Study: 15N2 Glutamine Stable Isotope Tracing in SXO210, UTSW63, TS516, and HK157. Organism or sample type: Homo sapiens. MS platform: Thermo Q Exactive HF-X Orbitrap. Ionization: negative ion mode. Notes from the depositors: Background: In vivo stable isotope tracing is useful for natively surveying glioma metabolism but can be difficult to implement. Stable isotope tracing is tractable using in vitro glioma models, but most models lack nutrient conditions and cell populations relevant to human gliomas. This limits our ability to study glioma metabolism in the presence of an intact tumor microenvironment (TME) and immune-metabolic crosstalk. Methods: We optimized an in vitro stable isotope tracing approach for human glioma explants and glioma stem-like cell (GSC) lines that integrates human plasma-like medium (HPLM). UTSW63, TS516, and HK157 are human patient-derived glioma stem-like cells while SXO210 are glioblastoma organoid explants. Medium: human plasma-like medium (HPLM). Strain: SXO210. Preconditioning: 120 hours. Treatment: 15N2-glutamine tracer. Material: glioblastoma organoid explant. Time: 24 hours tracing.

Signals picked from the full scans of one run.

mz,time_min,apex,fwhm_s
192.998,6.33,1.1e5,6
157.012,6.33,1.1e5,9
129.017,6.33,1.1e5,10
133.031,6.33,1.0e5,7
243.967,6.33,8.0e4,37
442.935,6.33,7.5e4,64
318.864,6.33,6.6e4,30
272.969,6.33,5.9e4,46
101.042,6.33,5.8e4,66
133.050,6.33,5.5e4,10
400.867,6.33,5.2e4,14
466.896,6.33,5.1e4,42
211.008,6.33,4.8e4,10
77.812,6.33,4.7e4,20
524.938,6.33,4.6e4,36
220.944,6.35,2.9e5,52
114.024,6.35,2.4e5,9
157.994,6.35,1.8e5,47
143.021,6.35,1.2e5,79
345.015,6.35,8.3e4,15
124.004,6.35,7.7e4,9
233.154,6.35,6.4e4,31
87.020,6.35,5.2e4,26
240.964,6.35,4.7e4,31
119.036,6.37,2.9e5,20
156.998,6.37,8.8e4,39
119.031,6.37,8.8e4,16
187.061,6.37,5.5e4,14
558.913,6.37,4.6e4,7
318.921,6.39,1.4e5,67
186.049,6.39,1.3e5,9
241.973,6.39,7.5e4,65
194.988,6.39,5.8e4,17
136.863,6.39,5.3e4,7
156.954,6.39,4.6e4,42
360.932,6.41,1.2e5,66
482.870,6.41,6.7e4,14
165.058,6.41,5.8e4,9
420.944,6.41,5.0e4,15
125.900,6.43,2.8e5,146
141.019,6.43,1.7e5,21
174.829,6.43,7.5e4,9
138.028,6.43,4.9e4,7
262.955,6.45,3.3e5,82
141.048,6.45,1.7e5,14
328.984,6.45,1.4e5,76
248.057,6.45,9.2e4,52
272.097,6.45,6.2e4,6
158.995,6.45,5.0e4,17
119.947,6.45,4.7e4,6
204.913,6.47,9.4e4,24
232.924,6.47,9.0e4,13
360.989,6.47,8.9e4,73
338.998,6.47,8.1e4,57
450.922,6.47,5.2e4,15
101.024,6.49,4.4e5,70
196.065,6.49,9.3e4,45
151.022,6.49,6.4e4,7
421.001,6.49,6.2e4,24
368.976,6.49,5.1e4,15
236.004,6.49,5.1e4,9
231.978,6.49,4.8e4,45
142.020,6.51,5.5e5,100
121.032,6.51,3.8e5,7
244.965,6.51,3.0e5,70
232.975,6.51,1.4e5,5
263.012,6.51,1.0e5,85
352.105,6.51,8.8e4,81
242.966,6.52,5.2e5,68
152.023,6.52,1.2e5,10
108.020,6.52,1.2e5,12
214.022,6.52,7.2e4,7
502.947,6.52,7.1e4,27
307.112,6.54,3.0e5,10
215.129,6.54,1.5e5,12
229.134,6.54,9.2e4,8
482.928,6.54,6.1e4,29
225.216,6.54,5.0e4,9
112.015,6.54,4.9e4,23
141.007,6.54,4.7e4,14
203.023,6.56,1.1e5,52
121.039,6.56,9.4e4,63
286.974,6.56,8.4e4,39
354.972,6.56,8.0e4,41
278.986,6.56,7.6e4,61
173.008,6.56,5.2e4,10
486.973,6.56,5.0e4,13
106.041,6.58,4.7e5,8
152.002,6.58,1.7e5,12
83.025,6.58,1.3e5,6
91.030,6.58,7.0e4,12
159.030,6.58,6.4e4,8
118.041,6.58,5.0e4,13
165.015,6.58,4.8e4,26
240.969,6.62,8.6e5,68
282.084,6.62,2.0e5,12
478.986,6.62,8.1e4,21
164.980,6.62,7.0e4,15
219.007,6.62,5.5e4,58
116.035,6.64,7.8e5,9
112.999,6.64,3.6e5,145
129.019,6.64,3.1e5,23
151.061,6.64,3.0e5,9
140.986,6.64,2.5e5,20
141.020,6.64,1.2e5,24
198.038,6.64,5.4e4,9
196.059,6.66,2.0e5,9
198.075,6.66,1.1e5,10
165.058,6.68,7.0e4,19
157.027,6.68,4.6e4,23
119.060,6.70,1.4e5,23
426.961,6.70,7.9e4,68
466.954,6.70,5.4e4,48
216.997,6.70,5.2e4,22
136.863,6.70,4.7e4,6
166.054,6.72,9.3e5,19
119.011,6.72,1.5e5,13
160.977,6.74,1.1e5,28
156.912,6.74,6.5e4,51
142.975,6.76,5.5e5,48
202.987,6.76,4.7e5,39
155.010,6.76,1.1e5,9
131.010,6.76,6.7e4,8
140.986,6.78,3.9e5,8
256.086,6.78,1.0e5,38
187.010,6.78,9.7e4,38
124.004,6.78,6.6e4,37
141.030,6.78,5.6e4,9
184.028,6.78,5.4e4,7
175.061,6.78,4.7e4,14
115.004,6.80,4.9e5,20
210.038,6.80,3.1e5,8
91.004,6.80,1.5e5,14
150.017,6.80,1.1e5,9
225.219,6.80,9.2e4,15
226.954,6.80,8.0e4,30
105.021,6.80,5.6e4,30
162.077,6.80,4.6e4,16
83.025,6.82,1.2e5,8
165.022,6.82,1.1e5,6
213.013,6.82,6.8e4,7
226.012,6.82,4.8e4,7
174.829,6.82,4.8e4,7
259.073,6.83,1.2e5,8
319.094,6.83,1.2e5,9
123.971,6.83,8.4e4,10
132.982,6.87,2.8e5,71
202.029,6.87,4.6e4,45
128.037,6.89,1.2e5,8
314.980,6.89,5.9e4,51
174.992,6.91,9.6e5,68
256.995,6.91,1.5e5,20
396.983,6.91,1.1e5,45
374.992,6.91,8.5e4,24
90.971,6.91,7.6e4,28
463.012,6.91,7.5e4,34
276.936,6.91,5.9e4,8
299.006,6.93,3.0e5,53
223.020,6.93,2.5e5,71
381.009,6.93,1.9e5,45
220.996,6.93,1.0e5,53
436.975,6.93,6.8e4,60
156.954,6.93,4.7e4,67
201.025,6.95,7.5e5,64
140.986,6.95,2.5e5,8
226.002,6.95,5.8e4,10
256.059,6.95,4.9e4,8
218.006,6.97,2.3e5,58
305.023,6.97,8.4e4,60
410.987,6.97,7.3e4,71
136.863,6.97,6.0e4,14
206.103,6.97,5.7e4,7
220.119,6.99,3.1e5,9
124.991,6.99,2.0e5,8
146.046,6.99,1.9e5,8
232.975,6.99,1.6e5,7
234.976,6.99,1.5e5,90
146.082,6.99,1.5e5,8
134.866,6.99,7.5e4,22
126.019,6.99,7.5e4,23
320.997,6.99,4.7e4,21
215.023,7.01,1.9e5,10
83.025,7.01,1.4e5,5
141.020,7.01,1.0e5,16
144.030,7.01,7.6e4,9
141.030,7.01,5.6e4,52
175.996,7.01,4.7e4,18
116.043,7.01,4.6e4,54
283.028,7.03,9.0e4,46
180.066,7.05,7.9e5,10
278.929,7.05,1.3e5,75
238.994,7.05,1.2e5,83
262.069,7.05,7.6e4,8
137.035,7.07,6.9e5,8
222.134,7.07,2.1e5,17
201.113,7.07,1.7e5,9
128.010,7.07,1.3e5,14
93.046,7.07,1.2e5,8
157.036,7.07,9.8e4,9
258.134,7.07,5.7e4,9
163.040,7.07,4.8e4,22
166.054,7.08,8.5e5,45
102.020,7.08,7.7e5,8
101.025,7.08,3.3e5,7
179.035,7.08,6.7e4,14
376.906,7.08,5.5e4,20
202.048,7.08,4.7e4,8
157.062,7.10,1.4e5,13
116.928,7.10,1.2e5,44
127.003,7.10,1.0e5,13
119.031,7.10,8.2e4,14
124.004,7.12,6.1e4,21
214.833,7.14,4.9e4,25
147.030,7.14,4.8e4,22
136.040,7.14,4.6e4,48
122.022,7.16,1.9e5,165
173.056,7.18,6.7e4,7
112.040,7.18,6.3e4,25
136.007,7.20,1.9e5,13
224.040,7.20,5.6e4,10
220.082,7.20,5.2e4,7
257.019,7.20,5.1e4,20
180.088,7.22,3.1e5,14
165.015,7.22,1.2e5,6
102.056,7.22,1.1e5,44
116.035,7.24,3.8e5,12
83.025,7.24,2.8e5,12
228.018,7.24,2.0e5,12
165.058,7.24,2.0e5,9
147.946,7.24,1.7e5,76
192.087,7.24,1.4e5,12
91.030,7.24,7.6e4,13
173.082,7.24,6.3e4,25
139.999,7.24,5.5e4,15
124.051,7.24,5.3e4,9
218.963,7.24,4.8e4,28
118.041,7.24,4.7e4,23
92.025,7.24,4.6e4,21
197.852,7.26,1.2e5,16
97.041,7.26,5.3e4,10
216.087,7.26,5.0e4,9
152.996,7.28,5.7e5,7
224.165,7.28,1.0e5,71
195.855,7.28,9.1e4,20
148.051,7.28,5.7e4,12
106.041,7.30,7.4e5,12
235.953,7.30,2.6e5,15
181.072,7.30,2.0e5,17
195.044,7.30,9.2e4,13
538.860,7.30,7.2e4,16
107.036,7.30,6.4e4,10
142.996,7.32,1.4e5,63
218.778,7.32,5.2e4,8
99.006,7.33,6.2e5,108
114.936,7.33,2.7e5,89
165.058,7.33,2.6e5,9
154.947,7.35,9.8e5,12
139.984,7.35,2.2e5,6
99.009,7.35,1.1e5,10
77.040,7.35,6.6e4,15
141.020,7.35,6.3e4,20
125.035,7.35,5.3e4,27
217.048,7.35,4.8e4,6
127.076,7.37,2.3e5,9
132.030,7.37,2.2e5,9
121.039,7.37,9.2e4,23
80.965,7.37,5.6e4,8
171.066,7.39,1.0e6,10
152.002,7.39,9.8e5,9
114.980,7.39,8.1e4,28
244.119,7.39,6.6e4,6
155.007,7.39,4.6e4,14
105.019,7.41,6.3e5,12
76.970,7.41,3.4e5,15
165.015,7.41,2.0e5,7
164.038,7.41,1.6e5,8
383.114,7.41,1.2e5,12
440.883,7.41,7.2e4,20
99.045,7.41,4.7e4,75
358.880,7.41,4.7e4,14
192.051,7.43,1.0e5,9
149.045,7.43,1.0e5,12
179.014,7.43,8.8e4,28
156.944,7.43,8.3e4,24
196.983,7.43,7.2e4,36
217.108,7.43,6.4e4,16
242.052,7.43,5.5e4,12
522.886,7.43,5.3e4,20
339.927,7.43,5.0e4,25
176.826,7.45,1.5e5,6
218.919,7.45,7.3e4,18
221.082,7.47,3.8e5,8
172.832,7.47,3.3e5,15
300.883,7.47,2.6e5,17
446.097,7.47,5.0e4,6
147.030,7.47,4.9e4,5
140.986,7.49,2.0e5,16
254.961,7.49,1.8e5,22
292.946,7.49,1.4e5,9
239.077,7.49,1.0e5,14
370.868,7.49,8.8e4,21
99.009,7.49,8.7e4,10
115.015,7.49,5.0e4,29
293.891,7.49,5.0e4,8
113.024,7.51,2.3e5,29
202.019,7.51,7.8e4,10
283.068,7.51,6.8e4,7
456.857,7.51,6.3e4,18
216.780,7.53,2.0e5,15
298.886,7.53,1.9e5,18
340.924,7.53,1.2e5,28
71.014,7.53,1.1e5,29
302.881,7.53,9.7e4,15
122.976,7.53,8.1e4,36
125.097,7.53,7.5e4,8
264.906,7.53,6.8e4,14
262.909,7.53,5.9e4,18
169.087,7.53,4.6e4,15
214.783,7.55,1.9e5,20
156.994,7.55,1.4e5,16
137.996,7.55,1.1e5,31
326.187,7.55,7.8e4,28
169.834,7.55,6.8e4,7
304.879,7.55,5.6e4,10
275.935,7.55,5.2e4,6
227.092,7.55,4.8e4,30
167.997,7.57,5.8e5,7
173.957,7.57,5.1e5,32
135.971,7.57,2.0e5,87
418.901,7.57,8.6e4,16
80.012,7.57,6.9e4,12
216.087,7.57,5.4e4,18
132.946,7.57,4.6e4,29
167.021,7.58,8.0e5,5
272.883,7.58,1.7e5,19
155.037,7.58,1.1e5,19
221.024,7.58,9.8e4,57
141.048,7.58,6.2e4,11
199.007,7.58,6.0e4,7
136.863,7.58,5.5e4,8
131.046,7.58,5.4e4,7
505.135,7.58,5.2e4,12
434.875,7.58,4.8e4,23
76.970,7.60,3.9e5,14
325.184,7.60,3.5e5,33
311.168,7.60,3.4e5,32
156.998,7.60,3.3e5,38
339.200,7.60,2.0e5,30
121.055,7.60,1.2e5,10
124.051,7.60,9.7e4,16
159.041,7.60,7.9e4,7
215.023,7.60,7.6e4,17
91.030,7.60,7.5e4,21
113.036,7.60,6.9e4,12
316.981,7.60,6.2e4,10
136.051,7.60,6.2e4,7
255.238,7.60,4.8e4,28
135.030,7.62,8.0e5,9
174.955,7.62,3.6e5,31
130.051,7.62,2.1e5,10
231.995,7.62,1.5e5,8
89.026,7.62,1.4e5,9
96.960,7.62,1.0e5,14
234.047,7.62,9.2e4,8
121.039,7.62,8.3e4,10
195.906,7.62,7.1e4,23
232.979,7.64,8.3e5,31
212.065,7.64,6.7e5,8
111.020,7.64,6.3e5,10
126.017,7.64,5.2e5,43
139.007,7.64,2.6e5,17
228.039,7.64,1.8e5,8
96.977,7.64,1.4e5,21
119.011,7.64,1.2e5,16
100.985,7.64,1.1e5,33
250.021,7.64,1.0e5,8
165.040,7.64,9.2e4,10
249.044,7.64,6.0e4,8
213.077,7.64,5.0e4,8
137.986,7.66,6.4e5,33
164.980,7.66,5.8e5,5
165.015,7.66,3.7e5,15
152.044,7.66,3.6e5,8
299.087,7.66,1.8e5,6
155.947,7.66,1.3e5,24
197.022,7.66,1.1e5,8
172.916,7.66,7.5e4,22
113.061,7.66,7.0e4,7
145.052,7.66,6.6e4,10
168.018,7.68,3.8e5,8
178.072,7.68,3.5e5,9
292.016,7.68,3.5e5,6
221.049,7.68,2.5e5,5
387.165,7.68,2.1e5,6
95.980,7.68,1.9e5,26
271.102,7.68,1.6e5,7
340.986,7.68,1.5e5,8
158.970,7.68,1.4e5,37
355.009,7.68,1.4e5,6
256.095,7.68,1.2e5,8
